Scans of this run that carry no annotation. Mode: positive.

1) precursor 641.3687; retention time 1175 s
-----
183.082;13
317.155;7
319.167;100
320.170;27
367.134;7
368.141;14
480.267;7
529.242;5
-----

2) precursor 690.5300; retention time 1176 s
-----
74.097;100
135.081;16
239.107;64
281.154;9
295.169;10
379.263;10
452.303;6
453.300;31
454.303;7
690.533;17
-----

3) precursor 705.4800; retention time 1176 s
-----
135.011;1
239.107;2
409.175;7
410.179;1
649.268;6
650.274;2
677.300;2
678.298;1
703.539;2
705.474;100
-----

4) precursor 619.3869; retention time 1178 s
-----
57.071;6
133.065;5
134.073;8
135.081;17
211.112;6
239.107;100
240.110;18
281.153;16
295.169;8
617.420;4
-----

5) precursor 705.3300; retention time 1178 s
-----
239.106;1
255.232;1
256.235;1
409.175;5
410.179;1
649.268;4
650.270;2
677.297;2
703.532;4
705.328;100
-----

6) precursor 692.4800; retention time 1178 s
-----
135.081;19
239.107;73
240.110;13
295.169;20
379.263;51
435.289;17
452.303;16
453.299;81
454.303;22
690.533;100
-----

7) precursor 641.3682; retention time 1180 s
-----
183.082;15
317.155;7
319.167;100
320.171;25
367.134;8
368.141;14
480.266;7
529.242;6
-----

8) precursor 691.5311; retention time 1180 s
-----
74.097;45
101.041;7
135.081;6
236.150;5
239.107;29
379.262;12
452.303;6
453.299;33
454.303;10
691.529;100
-----

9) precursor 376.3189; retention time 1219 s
-----
57.071;3
69.071;2
71.086;2
81.070;2
83.086;2
89.060;2
95.086;2
97.078;1
97.101;2
376.318;100
-----

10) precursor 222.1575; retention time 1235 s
-----
131.974;36
141.959;26
155.934;31
155.975;100
156.983;48
158.972;71
159.969;72
174.993;27
177.956;82
200.972;83
-----

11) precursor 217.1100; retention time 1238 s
-----
133.930;23
135.926;19
151.941;100
153.937;89
169.951;32
171.948;30
174.957;16
176.953;14
192.967;5
-----

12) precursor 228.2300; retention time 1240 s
-----
117.980;100
119.975;69
132.967;28
134.962;20
140.996;19
161.970;90
163.965;72
179.980;21
181.975;19
228.232;46
-----

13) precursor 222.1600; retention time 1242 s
-----
131.974;45
139.924;35
155.975;100
156.983;49
157.935;52
158.972;66
159.932;49
159.969;87
177.956;75
200.973;84
-----

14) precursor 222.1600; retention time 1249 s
-----
131.975;50
139.924;50
141.921;50
155.975;87
157.935;79
158.972;51
159.932;74
159.969;100
177.956;75
200.973;80
-----

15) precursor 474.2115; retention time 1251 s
-----
74.097;8
387.151;35
388.156;8
389.106;8
405.162;100
406.120;7
406.166;23
407.118;11
423.171;15
428.178;8
-----

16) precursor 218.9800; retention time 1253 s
-----
135.926;11
149.012;29
153.937;58
155.933;17
167.023;17
171.948;20
172.953;23
177.007;12
190.963;22
217.105;100
-----

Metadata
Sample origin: Theonella swinhoei
Acquired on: Q Exactive
Strain: yellow chemotype
Title: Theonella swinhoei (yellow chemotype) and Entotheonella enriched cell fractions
